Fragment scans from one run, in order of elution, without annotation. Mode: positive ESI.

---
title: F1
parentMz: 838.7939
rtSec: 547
mass: [226.9501,242.9296,294.9461,362.9272,381.3114,430.9167,566.8967,608.8839,634.8807,835.3369]
RelativeIntensity: [100,18,29,70,19,98,40,17,17,19]

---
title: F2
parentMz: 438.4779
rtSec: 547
mass: [124.9350,200.9556,231.2249,242.2865,266.1530,327.2376,371.1630,377.2650,386.6659,436.2946]
RelativeIntensity: [84,56,100,97,62,51,63,86,37,48]

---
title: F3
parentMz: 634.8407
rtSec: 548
mass: [158.9625,185.0749,226.9506,294.9344,315.2995,358.3401,362.9276,393.2612,497.2988,545.4178]
RelativeIntensity: [26,9,100,13,10,15,21,9,10,11]

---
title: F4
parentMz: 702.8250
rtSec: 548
mass: [158.9633,200.9560,226.9523,294.9415,329.2574,331.2466,362.9294,393.3125,394.2920,491.3740]
RelativeIntensity: [7,6,100,17,7,7,25,6,7,7]

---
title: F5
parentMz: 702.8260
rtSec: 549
mass: [158.9631,201.9644,226.9501,242.9208,360.3321,361.3253,362.3286,362.9275,363.2815,415.2470]
RelativeIntensity: [48,12,100,13,15,41,33,43,13,14]

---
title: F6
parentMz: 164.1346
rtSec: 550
mass: [120.0840,121.0914,122.0830,134.0980,135.1037,136.1045,137.1125,147.1012,148.1084,149.1176]
RelativeIntensity: [29,16,13,53,100,18,16,18,25,37]

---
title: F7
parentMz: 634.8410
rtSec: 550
mass: [158.9648,167.0372,226.9512,293.0203,294.9386,314.9639,316.1411,362.9259,431.3916,449.4009]
RelativeIntensity: [40,10,100,7,8,8,7,7,7,11]

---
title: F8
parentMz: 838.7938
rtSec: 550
mass: [158.9634,226.9529,243.9392,362.9268,410.2737,420.8950,425.1520,430.9109,431.9323,498.9039]
RelativeIntensity: [11,31,13,47,11,11,13,100,14,32]

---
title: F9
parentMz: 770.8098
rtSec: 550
mass: [121.0990,158.9626,226.9512,227.9597,361.1673,362.9296,363.9397,381.1956,396.0960,430.9187]
RelativeIntensity: [14,21,100,22,18,53,18,14,14,46]

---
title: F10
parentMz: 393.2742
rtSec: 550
mass: [149.0216,281.1689,323.2328]
RelativeIntensity: [82,100,76]

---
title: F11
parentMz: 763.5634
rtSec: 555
mass: [158.9650,226.9461,248.9308,391.2772,393.2963,394.3004,394.3696,411.3049,420.9103,568.8219]
RelativeIntensity: [6,12,4,5,100,21,4,4,4,4]

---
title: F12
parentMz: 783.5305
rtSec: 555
mass: [226.9488,307.9490,375.9455,393.2973,394.2982,395.3029,413.2652,414.2754,446.8934,540.8798]
RelativeIntensity: [23,19,17,95,57,18,100,24,18,22]

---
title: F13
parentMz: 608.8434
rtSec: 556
mass: [123.0357,158.9594,193.1888,200.9514,204.9642,226.9475,227.0342,336.9250,465.4784,605.4330]
RelativeIntensity: [12,13,12,100,12,42,16,33,16,12]

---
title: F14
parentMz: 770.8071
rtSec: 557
mass: [226.9497,362.9293,362.9845,363.9520,379.9255,413.2670,430.9113,481.1262,556.8777,641.8502]
RelativeIntensity: [100,41,9,9,9,16,30,9,9,9]

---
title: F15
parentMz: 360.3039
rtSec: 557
mass: [158.9644,165.1391,226.9570,230.0704,232.0579,344.2368,358.3508]
RelativeIntensity: [100,50,29,39,49,41,26]

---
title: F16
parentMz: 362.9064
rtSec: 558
mass: [90.9780,91.9741,158.9628,179.1479,202.9953,226.9514,232.0554,240.0571,349.1771,361.1750]
RelativeIntensity: [63,30,100,19,25,55,25,25,28,32]

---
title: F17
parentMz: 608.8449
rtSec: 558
mass: [197.9780,200.9522,226.9479,226.9525,235.1610,237.1030,239.9615,310.9435,336.9239,404.9180]
RelativeIntensity: [9,100,17,13,9,10,8,11,20,8]

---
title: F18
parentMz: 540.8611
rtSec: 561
mass: [120.0897,151.1359,158.9661,200.9533,265.1683,266.9635,270.9879,300.1226,538.2742,538.8259]
RelativeIntensity: [20,15,13,100,15,17,13,14,13,15]

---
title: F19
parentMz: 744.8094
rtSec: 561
mass: [200.9567,226.9497,226.9818,336.9269,404.9133,405.9291,469.9220,472.9025,540.8942,608.8699]
RelativeIntensity: [28,80,17,20,31,17,20,100,63,20]

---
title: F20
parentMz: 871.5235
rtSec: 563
mass: [158.9670,226.9527,228.9596,294.9428,430.9128,566.8882,592.2630,593.2719,594.2789,777.0329]
RelativeIntensity: [26,42,21,21,34,39,21,100,19,20]

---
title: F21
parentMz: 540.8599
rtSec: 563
mass: [129.9895,151.9722,169.1363,200.9504,242.0947,336.9310,337.9242,381.2940,403.1389,465.2235]
RelativeIntensity: [10,10,11,100,12,12,10,11,11,12]

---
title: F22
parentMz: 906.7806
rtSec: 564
mass: [200.9404,226.9506,362.9258,394.3011,430.9091,431.9073,498.8955,566.8824,568.8659,634.8608]
RelativeIntensity: [17,49,55,17,100,35,85,29,21,18]

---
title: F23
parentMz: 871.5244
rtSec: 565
mass: [158.9622,226.9496,379.9238,431.9059,566.8837,578.2622,593.2676,594.2751,595.2894,869.5826]
RelativeIntensity: [24,29,14,12,17,12,100,51,12,14]

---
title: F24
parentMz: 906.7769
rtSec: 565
mass: [158.9621,226.9515,362.9213,363.9656,430.9142,498.8973,566.8895,581.7179,589.0464,634.8760]
RelativeIntensity: [33,49,60,21,100,22,32,19,16,22]

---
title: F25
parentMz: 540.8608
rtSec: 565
mass: [158.9628,197.9810,200.9512,226.9530,252.1717,256.9504,268.9352,336.9119,344.7894,514.8904]
RelativeIntensity: [22,10,100,10,12,10,10,12,10,12]

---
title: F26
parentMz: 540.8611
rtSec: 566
mass: [142.9764,158.9705,188.9940,200.9514,202.9809,226.9518,271.2850,277.2140,410.7613,537.8032]
RelativeIntensity: [11,22,13,100,11,30,10,11,12,12]

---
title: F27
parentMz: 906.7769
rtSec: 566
mass: [158.9629,226.9521,227.9563,243.9328,294.9389,362.9275,430.9165,482.9399,498.9018,634.8744]
RelativeIntensity: [27,100,26,22,30,24,89,19,41,29]

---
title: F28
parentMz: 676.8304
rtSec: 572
mass: [158.9661,200.9511,226.9490,268.9366,317.8968,336.9273,393.2930,404.9195,472.9079,542.8659]
RelativeIntensity: [24,100,45,26,20,77,23,28,20,21]

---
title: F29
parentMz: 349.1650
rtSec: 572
mass: [291.1139,303.1891,328.0685]
RelativeIntensity: [100,88,80]

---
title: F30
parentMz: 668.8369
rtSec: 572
mass: [226.9528,271.1131,309.1997,311.2986,313.2196,326.8980,328.8980,430.9143,431.9149,634.8765]
RelativeIntensity: [100,20,15,18,16,22,17,40,15,15]

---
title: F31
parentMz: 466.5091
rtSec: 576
mass: [109.1014,158.9644,197.0783,226.9546,256.9067,276.8857,293.1355,396.1506,397.1970,464.3118]
RelativeIntensity: [48,76,35,100,40,48,42,36,36,48]

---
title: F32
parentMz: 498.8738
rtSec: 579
mass: [90.9781,98.1201,158.9641,159.9686,163.0034,182.9021,226.9513,235.1339,298.9178,385.2520]
RelativeIntensity: [11,12,100,15,10,11,56,13,11,11]

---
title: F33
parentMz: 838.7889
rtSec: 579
mass: [158.9627,226.9554,294.9440,362.9248,430.9165,431.9125,498.8966,540.8827,566.8847,676.8444]
RelativeIntensity: [11,18,23,100,95,11,44,13,24,14]

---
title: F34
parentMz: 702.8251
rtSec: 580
mass: [158.9636,226.9514,227.9522,294.9374,298.0283,361.2762,362.9255,363.9383,430.9191,613.3630]
RelativeIntensity: [29,100,8,9,5,5,42,8,18,7]

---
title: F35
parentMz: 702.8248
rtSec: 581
mass: [158.9633,222.1101,226.9510,227.9499,294.9350,362.9265,416.8687,430.9205,431.9040,498.8852]
RelativeIntensity: [16,4,100,8,8,21,4,7,6,6]

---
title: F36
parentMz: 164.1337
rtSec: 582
mass: [106.0673,116.0472,121.0868,122.1277,134.0954,135.1026,147.0993,148.1154,149.0865,149.1210]
RelativeIntensity: [13,12,15,13,71,100,14,43,17,25]

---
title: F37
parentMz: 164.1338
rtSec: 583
mass: [92.0656,93.0708,120.0788,122.0842,132.8970,134.0955,135.1028,148.1127,149.1220,150.1237]
RelativeIntensity: [12,12,20,16,12,99,100,16,24,16]

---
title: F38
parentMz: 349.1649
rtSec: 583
mass: [123.0404,149.1210,230.0614,281.1076,292.2199,304.1998,313.0169]
RelativeIntensity: [68,90,100,60,78,87,60]

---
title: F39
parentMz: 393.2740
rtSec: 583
mass: [184.8879,281.1677,322.2064,333.1687,391.1915]
RelativeIntensity: [100,87,58,42,87]

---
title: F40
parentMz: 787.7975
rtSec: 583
mass: [223.2185,226.9516,243.9428,310.9243,336.9231,362.9230,378.9199,379.9203,446.8985,447.8990]
RelativeIntensity: [21,100,20,29,29,27,26,22,22,40]

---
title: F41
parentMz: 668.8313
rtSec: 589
mass: [158.9690,200.9484,226.9505,300.0958,362.9218,363.9322,399.1933,430.9125,498.9030,566.8940]
RelativeIntensity: [28,21,100,21,38,21,22,43,35,27]

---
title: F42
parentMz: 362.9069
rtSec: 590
mass: [158.9648,160.9612,207.1327,226.9499,230.0546,231.0704,253.1374,305.1513,348.1616,361.1627]
RelativeIntensity: [100,13,15,37,14,13,17,15,14,13]

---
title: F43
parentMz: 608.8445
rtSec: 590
mass: [158.9656,200.9519,226.9521,265.2089,265.9621,267.0205,336.9189,362.9425,578.2499,606.4200]
RelativeIntensity: [18,100,21,9,9,9,20,14,8,15]

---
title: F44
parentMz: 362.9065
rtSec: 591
mass: [91.9891,104.9794,119.0857,149.1184,158.9633,179.1420,220.9524,226.9523,231.0735,240.0594]
RelativeIntensity: [18,14,14,14,100,15,20,35,15,16]

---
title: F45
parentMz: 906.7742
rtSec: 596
mass: [158.9631,158.9724,226.9507,362.9295,430.9131,431.9166,498.8972,499.8931,566.8903,634.8820]
RelativeIntensity: [15,14,96,41,100,14,32,14,38,24]

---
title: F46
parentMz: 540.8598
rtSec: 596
mass: [129.9838,158.9648,200.9513,226.9473,283.9921,378.9164,398.8820,481.1757,514.8310,538.3030]
RelativeIntensity: [25,23,100,22,12,14,12,15,16,13]

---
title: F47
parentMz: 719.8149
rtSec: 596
mass: [158.9641,226.9513,242.9207,300.9120,308.8977,311.9259,362.9342,367.3019,404.9265,430.9209]
RelativeIntensity: [40,100,20,12,13,12,23,15,14,19]

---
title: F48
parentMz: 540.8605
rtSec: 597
mass: [129.9863,158.9664,200.9530,221.9758,226.9459,265.9633,266.9671,378.9068,433.2641,475.3843]
RelativeIntensity: [18,28,100,15,15,14,13,14,15,13]

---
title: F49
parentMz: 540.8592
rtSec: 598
mass: [129.9870,132.9866,135.0023,158.9627,200.9525,226.9540,244.9721,298.9330,335.9390,494.3382]
RelativeIntensity: [31,12,12,25,100,39,12,12,12,12]

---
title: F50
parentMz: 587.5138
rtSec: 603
mass: [135.0015,179.0640,200.9538,226.9463,313.9312,336.9277,349.1931,362.9308,404.9151,471.8100]
RelativeIntensity: [58,59,80,100,70,85,68,63,55,66]

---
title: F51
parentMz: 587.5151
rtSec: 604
mass: [107.9688,158.9628,160.9667,200.9510,226.9495,251.1643,313.1179,362.9144,451.2125,585.3229]
RelativeIntensity: [48,100,42,91,73,44,43,43,43,69]

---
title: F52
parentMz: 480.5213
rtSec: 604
mass: [140.9718,158.9645,174.9521,189.0804,243.9345,287.1645,309.2730,343.2203,383.1967,475.3484]
RelativeIntensity: [78,88,88,75,82,82,78,100,73,78]

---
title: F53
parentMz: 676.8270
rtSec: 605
mass: [158.9651,200.9514,226.9489,265.9680,336.9253,401.9344,404.9160,404.9689,422.2588,472.9075]
RelativeIntensity: [34,40,59,29,100,34,42,19,19,40]

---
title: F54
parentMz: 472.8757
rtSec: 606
mass: [135.0044,158.9653,197.9749,200.9512,203.0741,226.9517,243.9456,270.9863,429.2932,471.3254]
RelativeIntensity: [14,19,12,100,13,31,12,12,15,21]

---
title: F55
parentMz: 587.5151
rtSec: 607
mass: [109.1019,158.9632,226.9539,362.9338,363.9432,430.9084,430.9228,472.8972,540.8771,585.5017]
RelativeIntensity: [48,84,100,57,43,43,61,73,51,44]

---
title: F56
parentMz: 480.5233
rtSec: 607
mass: [128.9581,140.9613,143.0721,194.0901,200.9480,226.9516,282.2778,299.2989,303.1744,371.1724]
RelativeIntensity: [100,71,100,84,75,78,98,73,87,89]

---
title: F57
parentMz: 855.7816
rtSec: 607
mass: [90.9731,129.9839,158.9676,226.9542,352.9253,363.9293,378.9155,430.9243,446.8944,447.9031]
RelativeIntensity: [21,19,25,100,21,21,32,34,21,20]

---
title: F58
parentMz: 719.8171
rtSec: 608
mass: [200.9502,226.9490,242.9313,243.9415,294.9471,310.9247,375.9406,378.9112,401.9391,446.9276]
RelativeIntensity: [39,100,31,38,19,20,19,24,19,19]

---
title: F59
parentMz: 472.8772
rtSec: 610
mass: [129.9857,135.0017,158.9649,197.9762,200.9521,226.9465,227.9554,236.9791,268.9485,471.3195]
RelativeIntensity: [7,7,7,8,100,9,7,8,8,11]

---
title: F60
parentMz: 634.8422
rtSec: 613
mass: [140.1091,158.9645,158.9879,226.9512,226.9856,227.9557,294.9395,343.8899,362.9259,430.9170]
RelativeIntensity: [3,22,3,100,4,7,4,3,12,6]

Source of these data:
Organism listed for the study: Scleractinia
Instrument: maXis
Preparation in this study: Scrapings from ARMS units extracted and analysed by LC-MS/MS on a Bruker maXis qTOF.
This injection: setting: coral reef with pH gradient, Papua New Guinea; material: ARMS unit scrapings; method: maXis qTOF LC-MS
Data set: Papua New Guinea pH gradient ARMS
Tags: marine, coral, ARMS
